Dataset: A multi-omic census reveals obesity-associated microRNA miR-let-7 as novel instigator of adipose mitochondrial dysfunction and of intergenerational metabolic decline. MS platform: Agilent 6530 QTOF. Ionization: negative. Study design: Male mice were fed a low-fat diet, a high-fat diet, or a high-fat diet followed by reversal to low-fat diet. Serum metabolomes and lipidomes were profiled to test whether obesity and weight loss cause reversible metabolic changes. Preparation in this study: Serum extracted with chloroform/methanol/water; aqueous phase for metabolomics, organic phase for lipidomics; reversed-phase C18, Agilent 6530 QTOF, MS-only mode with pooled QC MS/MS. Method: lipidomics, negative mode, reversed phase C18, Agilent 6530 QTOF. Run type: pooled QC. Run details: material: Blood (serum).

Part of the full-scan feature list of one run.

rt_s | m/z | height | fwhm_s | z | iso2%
504 | 253.034 | 1.5e3 | 6 | - | -
504 | 203.102 | 1.1e3 | 17 | - | -
505 | 680.647 | 2.3e3 | 12 | - | -
505 | 794.649 | 1.6e3 | 12 | - | -
505 | 1014.793 | 1.1e3 | 7 | - | -
505 | 356.966 | 1.1e3 | 12 | - | -
505 | 678.637 | 1.2e3 | 9 | 1 | -
506 | 447.032 | 1.4e3 | 22 | - | -
506 | 121.031 | 1.6e3 | 39 | - | -
506 | 181.069 | 1.5e3 | 15 | - | -
506 | 417.034 | 1.5e3 | 41 | - | -
506 | 146.970 | 1.2e3 | 4 | - | -
507 | 113.071 | 2.8e3 | 14 | - | -
507 | 202.034 | 1.3e3 | 5 | - | -
507 | 301.008 | 1.2e3 | 25 | - | -
507 | 567.014 | 1.1e3 | 7 | - | -
507 | 203.026 | 1.5e3 | 19 | - | -
507 | 716.629 | 1.3e3 | 10 | - | -
507 | 269.245 | 1.2e3 | 6 | - | -
507 | 681.652 | 1.2e3 | 10 | - | -
508 | 241.215 | 1.3e3 | 12 | - | -
508 | 155.029 | 1.1e3 | 5 | - | -
508 | 430.153 | 1.1e3 | 5 | - | -
509 | 353.203 | 1.3e3 | 8 | - | -
509 | 766.689 | 1.3e3 | 10 | 1 | -
509 | 337.232 | 1.2e3 | 7 | - | -
509 | 192.959 | 1.1e3 | 35 | - | -
510 | 101.019 | 1.4e3 | 5 | - | -
510 | 253.028 | 1.4e3 | 2 | - | -
510 | 202.031 | 1.1e3 | 3 | - | -
510 | 499.030 | 1.1e3 | 7 | - | -
511 | 238.995 | 1.3e3 | 8 | - | -
511 | 352.211 | 1.1e3 | 27 | - | -
511 | 642.993 | 1.2e3 | 46 | - | -
511 | 684.978 | 1.2e3 | 34 | - | -
512 | 234.976 | 1.2e3 | 44 | - | -
512 | 867.008 | 1.1e3 | 16 | - | -
512 | 240.096 | 1.1e3 | 7 | - | -
513 | 299.143 | 1.2e3 | 9 | - | -
514 | 269.240 | 1.3e3 | 6 | - | -
514 | 171.097 | 1.4e3 | 23 | - | -
515 | 744.992 | 1.1e3 | 4 | - | -
515 | 353.203 | 1.6e3 | 19 | - | -
515 | 297.080 | 1.5e3 | 7 | - | -
516 | 100.999 | 1.9e3 | 10 | - | -
516 | 423.134 | 1.1e3 | 5 | - | -
516 | 375.180 | 1.1e3 | 4 | - | -
516 | 253.031 | 1.9e3 | 34 | - | -
516 | 155.028 | 1.4e3 | 7 | - | -
516 | 403.119 | 1.2e3 | 28 | - | -
516 | 195.087 | 1.2e3 | 4 | - | -
516 | 134.046 | 1.2e3 | 20 | - | -
517 | 269.246 | 1.2e3 | 6 | - | -
517 | 198.977 | 1.1e3 | 8 | - | -
517 | 738.673 | 1.2e3 | 5 | - | -
518 | 376.100 | 1.8e3 | 21 | - | -
518 | 138.020 | 1.2e3 | 30 | - | -
518 | 1040.805 | 1.2e3 | 8 | 1 | -
519 | 321.005 | 1.8e3 | 10 | - | -
519 | 567.008 | 1.3e3 | 12 | - | -
519 | 750.694 | 1.1e3 | 8 | - | -
519 | 217.122 | 2.6e3 | 25 | - | -
519 | 202.029 | 1.4e3 | 9 | - | -
519 | 387.212 | 1.2e3 | 3 | - | -
520 | 174.002 | 1.7e3 | 51 | - | -
520 | 366.999 | 1.4e3 | 21 | - | -
520 | 284.991 | 1.1e3 | 5 | - | -
521 | 225.012 | 1.8e3 | 9 | - | -
521 | 121.033 | 1.5e3 | 2 | - | -
521 | 409.309 | 1.4e3 | 125 | - | -
521 | 337.229 | 1.3e3 | 7 | - | -
521 | 605.001 | 1.2e3 | 24 | - | -
521 | 239.000 | 1.1e3 | 10 | - | -
521 | 1016.801 | 1.4e3 | 8 | 1 | -
521 | 713.643 | 1.3e3 | 7 | - | -
522 | 764.640 | 1.5e3 | 8 | 1 | -
522 | 288.013 | 1.4e3 | 3 | - | -
523 | 219.006 | 1.7e3 | 47 | - | -
523 | 757.667 | 1.1e3 | 10 | 1 | -
524 | 305.165 | 1.9e3 | 5 | - | -
524 | 692.655 | 1.8e3 | 12 | 1 | -
524 | 367.001 | 1.3e3 | 6 | - | -
524 | 698.621 | 1.3e3 | 11 | 1 | -
524 | 781.705 | 1.2e3 | 10 | - | -
524 | 754.691 | 3.1e3 | 10 | 1 | -
524 | 725.670 | 1.4e3 | 5 | 1 | -
524 | 396.987 | 1.1e3 | 28 | - | -
525 | 694.668 | 2.5e3 | 9 | 1 | -
525 | 155.001 | 2.2e3 | 15 | - | -
525 | 307.023 | 1.4e3 | 11 | - | -
525 | 159.108 | 1.2e3 | 4 | - | -
525 | 730.645 | 1.4e3 | 10 | 1 | -
525 | 608.991 | 1.3e3 | 31 | - | -
525 | 182.992 | 1.1e3 | 8 | - | -
526 | 309.174 | 2.0e3 | 41 | - | -
526 | 780.705 | 2.0e3 | 12 | - | -
526 | 808.665 | 1.8e3 | 11 | 1 | -
526 | 181.070 | 1.4e3 | 6 | - | -
526 | 159.111 | 1.3e3 | 20 | - | -
526 | 160.061 | 1.1e3 | 5 | - | -
526 | 421.161 | 1.5e3 | 5 | - | -
526 | 146.968 | 1.3e3 | 15 | - | -
526 | 397.225 | 1.1e3 | 30 | - | -
527 | 195.081 | 1.4e3 | 6 | - | -
527 | 284.990 | 1.3e3 | 6 | - | -
527 | 478.990 | 1.1e3 | 44 | - | -
527 | 528.449 | 1.1e3 | 34 | - | -
527 | 240.976 | 1.2e3 | 4 | - | -
528 | 142.115 | 1.1e3 | 6 | - | -
528 | 487.300 | 1.1e3 | 7 | - | -
528 | 366.996 | 1.5e3 | 4 | - | -
528 | 417.034 | 1.4e3 | 27 | - | -
528 | 240.095 | 1.2e3 | 14 | - | -
529 | 202.986 | 1.1e3 | 29 | - | -
529 | 499.169 | 1.5e3 | 32 | - | -
529 | 423.132 | 1.3e3 | 20 | - | -
529 | 744.995 | 1.1e3 | 12 | - | -
530 | 233.031 | 1.4e3 | 9 | - | -
530 | 301.005 | 1.3e3 | 13 | - | -
531 | 381.230 | 1.2e3 | 9 | - | -
531 | 192.959 | 1.1e3 | 31 | - | -
531 | 299.144 | 1.3e3 | 4 | - | -
532 | 421.156 | 1.7e3 | 13 | - | -
532 | 353.202 | 1.7e3 | 43 | - | -
532 | 181.070 | 1.3e3 | 5 | - | -
532 | 98.942 | 1.2e3 | 4 | - | -
532 | 220.998 | 1.7e3 | 30 | - | -
532 | 983.016 | 1.2e3 | 6 | - | -
533 | 174.000 | 1.5e3 | 12 | - | -
533 | 430.155 | 1.2e3 | 39 | - | -
533 | 227.201 | 1.1e3 | 55 | - | -
534 | 375.179 | 1.1e3 | 20 | - | -
535 | 300.009 | 3.0e3 | 61 | - | -
535 | 240.978 | 1.5e3 | 9 | - | -
535 | 240.097 | 1.3e3 | 9 | - | -
535 | 649.013 | 1.2e3 | 34 | - | -
535 | 352.211 | 1.2e3 | 4 | - | -
536 | 362.982 | 2.6e3 | 62 | - | -
536 | 233.028 | 1.1e3 | 7 | - | -
537 | 225.014 | 1.6e3 | 20 | - | -
537 | 238.997 | 1.3e3 | 10 | - | -
537 | 98.940 | 1.4e3 | 46 | - | -
537 | 307.025 | 1.2e3 | 2 | - | -
537 | 833.008 | 1.1e3 | 66 | - | -
538 | 366.996 | 1.6e3 | 7 | - | -
538 | 341.112 | 1.7e3 | 4 | - | -
538 | 852.691 | 1.4e3 | 8 | - | -
538 | 499.033 | 1.2e3 | 10 | - | -
539 | 440.999 | 1.7e3 | 81 | - | -
539 | 341.110 | 2.2e3 | 52 | - | -
539 | 179.057 | 1.6e3 | 59 | - | -
539 | 337.231 | 1.4e3 | 23 | - | -
539 | 181.070 | 1.2e3 | 14 | - | -
540 | 454.118 | 1.7e3 | 59 | - | -
540 | 768.706 | 1.6e3 | 8 | 1 | -
540 | 202.987 | 1.3e3 | 11 | - | -
540 | 489.277 | 1.3e3 | 8 | - | -
540 | 202.031 | 1.2e3 | 9 | - | -
540 | 311.166 | 1.2e3 | 8 | - | -
540 | 706.670 | 1.1e3 | 8 | 1 | -
541 | 101.002 | 2.4e3 | 31 | - | -
541 | 708.675 | 1.4e3 | 12 | - | -
541 | 299.142 | 1.3e3 | 4 | - | -
541 | 441.002 | 1.8e3 | 7 | - | -
541 | 879.035 | 1.1e3 | 34 | - | -
542 | 367.002 | 1.5e3 | 4 | - | -
542 | 174.002 | 1.8e3 | 41 | - | -
542 | 505.497 | 1.6e3 | 7 | 1 | -
542 | 269.245 | 1.2e3 | 3 | - | -
543 | 155.001 | 2.3e3 | 8 | - | -
543 | 225.017 | 1.8e3 | 2 | - | -
543 | 155.028 | 1.4e3 | 4 | - | -
543 | 238.998 | 1.4e3 | 5 | - | -
543 | 233.029 | 1.4e3 | 17 | - | -
543 | 288.015 | 1.3e3 | 3 | - | -
543 | 128.034 | 1.1e3 | 42 | - | -
544 | 423.138 | 1.2e3 | 5 | - | -
544 | 269.240 | 1.2e3 | 12 | - | -
544 | 335.034 | 1.9e3 | 57 | - | -
544 | 447.029 | 1.5e3 | 23 | - | -
545 | 421.157 | 1.7e3 | 33 | - | -
545 | 389.025 | 1.2e3 | 11 | - | -
545 | 736.682 | 1.6e3 | 8 | 1 | -
546 | 217.121 | 2.7e3 | 41 | - | -
546 | 485.004 | 1.7e3 | 6 | - | -
546 | 487.303 | 1.2e3 | 82 | - | -
546 | 113.071 | 2.7e3 | 24 | - | -
546 | 499.029 | 1.1e3 | 5 | - | -
547 | 777.007 | 1.3e3 | 31 | - | -
547 | 195.087 | 1.2e3 | 3 | - | -
547 | 375.177 | 1.3e3 | 23 | - | -
547 | 240.977 | 1.2e3 | 8 | - | -
547 | 649.009 | 1.2e3 | 5 | - | -
547 | 146.972 | 1.1e3 | 10 | - | -
548 | 253.032 | 1.6e3 | 13 | - | -
548 | 240.099 | 1.4e3 | 11 | - | -
548 | 489.286 | 1.2e3 | 5 | - | -
548 | 367.001 | 1.2e3 | 5 | - | -
548 | 277.184 | 1.5e3 | 6 | - | -
548 | 520.961 | 1.4e3 | 3 | - | -
548 | 239.002 | 1.1e3 | 16 | - | -
549 | 301.009 | 1.4e3 | 5 | - | -
549 | 415.306 | 1.3e3 | 17 | - | -
549 | 274.963 | 1.1e3 | 14 | - | -
549 | 325.180 | 1.1e3 | 8 | - | -
549 | 299.145 | 1.4e3 | 7 | - | -
549 | 202.030 | 1.3e3 | 11 | - | -
549 | 347.143 | 1.1e3 | 6 | - | -
550 | 305.215 | 2.6e3 | 88 | - | -
550 | 337.227 | 1.4e3 | 5 | - | -
550 | 146.969 | 1.2e3 | 3 | - | -
550 | 649.017 | 1.1e3 | 4 | - | -
550 | 219.006 | 1.8e3 | 12 | - | -
550 | 499.174 | 1.3e3 | 4 | - | -
550 | 389.021 | 1.2e3 | 15 | - | -
550 | 102.932 | 1.1e3 | 20 | - | -
551 | 234.976 | 1.2e3 | 17 | - | -
551 | 142.115 | 1.1e3 | 4 | - | -
551 | 220.999 | 1.7e3 | 7 | - | -
551 | 366.998 | 1.7e3 | 21 | - | -
551 | 489.281 | 1.6e3 | 49 | - | -
551 | 202.986 | 1.2e3 | 7 | - | -
552 | 448.999 | 2.4e3 | 58 | - | -
552 | 150.999 | 1.8e3 | 57 | - | -
552 | 195.085 | 1.3e3 | 3 | - | -
552 | 752.712 | 2.6e3 | 8 | 1 | -
552 | 340.124 | 1.5e3 | 62 | - | -
552 | 397.225 | 1.3e3 | 40 | - | -
553 | 739.697 | 1.3e3 | 12 | 1 | -
553 | 745.001 | 1.2e3 | 8 | - | -
554 | 297.081 | 1.5e3 | 9 | - | -
554 | 171.099 | 1.3e3 | 7 | - | -
554 | 337.230 | 1.2e3 | 7 | - | -
554 | 403.123 | 1.1e3 | 5 | - | -
554 | 227.201 | 1.1e3 | 10 | - | -
554 | 305.163 | 2.1e3 | 5 | - | -
554 | 417.036 | 1.6e3 | 4 | - | -
554 | 720.685 | 1.3e3 | 8 | 1 | -
554 | 423.130 | 1.3e3 | 4 | - | -
555 | 325.183 | 1.6e3 | 13 | - | -
555 | 307.026 | 1.5e3 | 23 | - | -
555 | 146.970 | 1.3e3 | 8 | - | -
555 | 687.004 | 1.1e3 | 51 | - | -
555 | 520.964 | 1.1e3 | 6 | - | -
555 | 155.006 | 2.2e3 | 3 | - | -
555 | 783.722 | 1.6e3 | 9 | - | -
555 | 284.990 | 1.2e3 | 6 | - | -
555 | 159.109 | 1.2e3 | 3 | - | -
555 | 724.995 | 1.2e3 | 87 | - | -
556 | 723.702 | 1.3e3 | 10 | - | -
556 | 197.963 | 1.9e3 | 46 | - | -
556 | 423.139 | 1.4e3 | 6 | - | -
556 | 809.738 | 1.2e3 | 5 | - | -
557 | 782.723 | 2.7e3 | 8 | - | -
557 | 365.030 | 1.8e3 | 45 | - | -
557 | 240.979 | 1.6e3 | 12 | - | -
557 | 198.975 | 1.3e3 | 43 | - | -
557 | 422.996 | 1.1e3 | 39 | - | -
557 | 101.003 | 2.6e3 | 12 | - | -
557 | 722.701 | 2.1e3 | 10 | - | -
557 | 836.698 | 2.0e3 | 8 | 1 | -
557 | 649.011 | 1.2e3 | 8 | - | -
557 | 783.020 | 1.2e3 | 30 | - | -
557 | 225.995 | 1.2e3 | 10 | - | -
558 | 808.737 | 1.6e3 | 10 | - | -
558 | 202.031 | 1.5e3 | 15 | - | -
558 | 356.965 | 1.4e3 | 29 | - | -
558 | 302.999 | 1.1e3 | 22 | - | -
558 | 225.020 | 1.6e3 | 5 | - | -
558 | 219.005 | 1.6e3 | 5 | - | -
558 | 352.212 | 1.3e3 | 40 | - | -
558 | 716.039 | 1.2e3 | 54 | - | -
558 | 499.175 | 1.2e3 | 4 | - | -
558 | 401.135 | 1.2e3 | 14 | - | -
558 | 364.976 | 1.1e3 | 14 | - | -
558 | 581.016 | 1.1e3 | 9 | - | -
559 | 454.117 | 1.9e3 | 113 | - | -
559 | 155.027 | 1.6e3 | 16 | - | -
560 | 499.170 | 1.5e3 | 38 | - | -
560 | 335.032 | 1.9e3 | 4 | - | -
560 | 203.027 | 1.7e3 | 66 | - | -
560 | 253.030 | 1.4e3 | 5 | - | -
560 | 233.029 | 1.2e3 | 24 | - | -
560 | 171.095 | 1.1e3 | 3 | - | -
561 | 520.963 | 1.4e3 | 6 | - | -
561 | 219.009 | 1.4e3 | 3 | - | -
561 | 731.011 | 1.2e3 | 34 | - | -
561 | 121.030 | 2.1e3 | 5 | - | -
561 | 605.004 | 1.5e3 | 65 | - | -
561 | 130.944 | 1.3e3 | 60 | - | -
561 | 159.109 | 1.1e3 | 4 | - | -
562 | 155.004 | 2.7e3 | 6 | - | -
562 | 783.027 | 1.1e3 | 5 | - | -
562 | 688.991 | 1.1e3 | 51 | - | -
562 | 438.965 | 1.4e3 | 3 | - | -
562 | 269.245 | 1.3e3 | 14 | - | -
562 | 234.973 | 1.1e3 | 6 | - | -
563 | 113.071 | 2.7e3 | 23 | - | -
563 | 225.014 | 1.6e3 | 8 | - | -
563 | 383.173 | 1.4e3 | 29 | - | -
563 | 311.168 | 1.3e3 | 22 | - | -
563 | 274.961 | 1.2e3 | 17 | - | -
563 | 478.994 | 1.1e3 | 5 | - | -
563 | 240.977 | 1.5e3 | 6 | - | -
564 | 826.995 | 1.2e3 | 27 | - | -
565 | 724.996 | 1.4e3 | 35 | - | -
565 | 181.071 | 1.3e3 | 23 | - | -
565 | 352.211 | 1.2e3 | 19 | - | -
565 | 297.083 | 1.7e3 | 25 | - | -
566 | 146.969 | 1.1e3 | 3 | - | -
567 | 449.000 | 2.4e3 | 13 | - | -
567 | 383.173 | 1.3e3 | 18 | - | -
568 | 182.989 | 1.4e3 | 20 | - | -
568 | 422.997 | 1.1e3 | 15 | - | -
568 | 101.000 | 2.4e3 | 18 | - | -
568 | 238.998 | 1.3e3 | 12 | - | -
569 | 766.727 | 2.3e3 | 8 | 1 | 26
570 | 447.031 | 1.9e3 | 28 | - | -
570 | 159.076 | 1.8e3 | 4 | - | -
570 | 302.999 | 1.2e3 | 14 | - | -
570 | 240.981 | 1.1e3 | 2 | - | -
571 | 219.006 | 1.7e3 | 19 | - | -
571 | 796.737 | 1.5e3 | 8 | 1 | -
571 | 752.706 | 1.4e3 | 8 | 1 | -
571 | 806.995 | 1.3e3 | 73 | - | -
571 | 736.713 | 1.2e3 | 8 | 1 | -
571 | 121.031 | 1.8e3 | 56 | - | -
571 | 744.999 | 1.3e3 | 7 | - | -
571 | 752.714 | 1.3e3 | 10 | 1 | -
571 | 1079.978 | 1.2e3 | 72 | - | -
571 | 390.002 | 1.2e3 | 23 | - | -
572 | 307.030 | 1.4e3 | 6 | - | -
572 | 364.975 | 1.3e3 | 12 | - | -
573 | 751.007 | 1.5e3 | 109 | - | -
573 | 341.111 | 2.1e3 | 42 | - | -
574 | 155.007 | 2.2e3 | 3 | - | -
574 | 489.288 | 1.3e3 | 3 | - | -
574 | 478.988 | 1.6e3 | 39 | - | -
574 | 403.119 | 1.4e3 | 33 | - | -
575 | 387.184 | 1.6e3 | 6 | - | -
575 | 449.000 | 2.2e3 | 7 | - | -
575 | 367.004 | 1.3e3 | 14 | - | -
575 | 766.982 | 1.2e3 | 13 | - | -
576 | 520.968 | 1.6e3 | 15 | - | -
576 | 421.153 | 1.5e3 | 4 | - | -
576 | 401.137 | 1.1e3 | 9 | - | -
576 | 423.137 | 1.1e3 | 3 | - | -
576 | 217.121 | 2.5e3 | 8 | - | -
577 | 101.003 | 2.4e3 | 15 | - | -
577 | 340.124 | 1.5e3 | 19 | - | -
577 | 269.243 | 1.2e3 | 8 | - | -
577 | 283.031 | 2.9e3 | 73 | - | -
577 | 195.082 | 1.2e3 | 6 | - | -
578 | 305.213 | 2.6e3 | 21 | - | -
578 | 220.999 | 1.9e3 | 28 | - | -
578 | 174.002 | 1.8e3 | 69 | - | -
578 | 146.972 | 1.1e3 | 24 | - | -
578 | 256.236 | 2.1e3 | 94 | - | -
578 | 225.018 | 1.9e3 | 6 | - | -
578 | 353.201 | 1.6e3 | 5 | - | -
578 | 467.304 | 1.1e3 | 40 | - | -
579 | 198.975 | 1.4e3 | 30 | - | -
579 | 421.160 | 1.2e3 | 3 | - | -
579 | 121.031 | 1.7e3 | 5 | - | -
579 | 303.001 | 1.1e3 | 10 | - | -
580 | 531.001 | 2.4e3 | 189 | - | -
580 | 284.988 | 1.2e3 | 4 | - | -
580 | 826.998 | 1.2e3 | 15 | - | -
580 | 396.989 | 1.1e3 | 4 | - | -
580 | 234.976 | 1.1e3 | 11 | - | -
581 | 150.998 | 1.7e3 | 29 | - | -
581 | 389.029 | 1.5e3 | 17 | - | -
581 | 415.307 | 1.5e3 | 18 | - | -
581 | 202.986 | 1.1e3 | 48 | - | -
581 | 160.058 | 1.2e3 | 14 | - | -
582 | 197.963 | 1.8e3 | 62 | - | -
582 | 792.855 | 1.1e3 | 7 | - | -
582 | 113.071 | 2.8e3 | 12 | - | -
582 | 478.991 | 1.6e3 | 32 | - | -
582 | 233.029 | 1.2e3 | 12 | - | -
582 | 520.906 | 1.2e3 | 7 | - | -
582 | 159.111 | 1.1e3 | 7 | - | -
582 | 381.225 | 1.1e3 | 14 | - | -
584 | 523.003 | 1.8e3 | 83 | - | -
584 | 220.999 | 1.7e3 | 24 | - | -
584 | 219.005 | 1.6e3 | 17 | - | -
584 | 421.155 | 1.5e3 | 12 | - | -
584 | 352.215 | 1.2e3 | 6 | - | -
584 | 375.177 | 1.5e3 | 17 | - | -
584 | 240.097 | 1.4e3 | 46 | - | -
585 | 301.009 | 1.7e3 | 16 | - | -
585 | 766.727 | 2.0e3 | 11 | 1 | -
585 | 520.969 | 1.5e3 | 11 | - | -
585 | 383.011 | 1.2e3 | 49 | - | -
586 | 182.989 | 1.2e3 | 36 | - | -
586 | 302.997 | 1.2e3 | 3 | - | -
586 | 864.725 | 1.2e3 | 6 | 1 | -
586 | 366.997 | 1.3e3 | 3 | - | -
586 | 864.734 | 1.1e3 | 3 | 1 | -
587 | 810.754 | 2.1e3 | 7 | 1 | 30
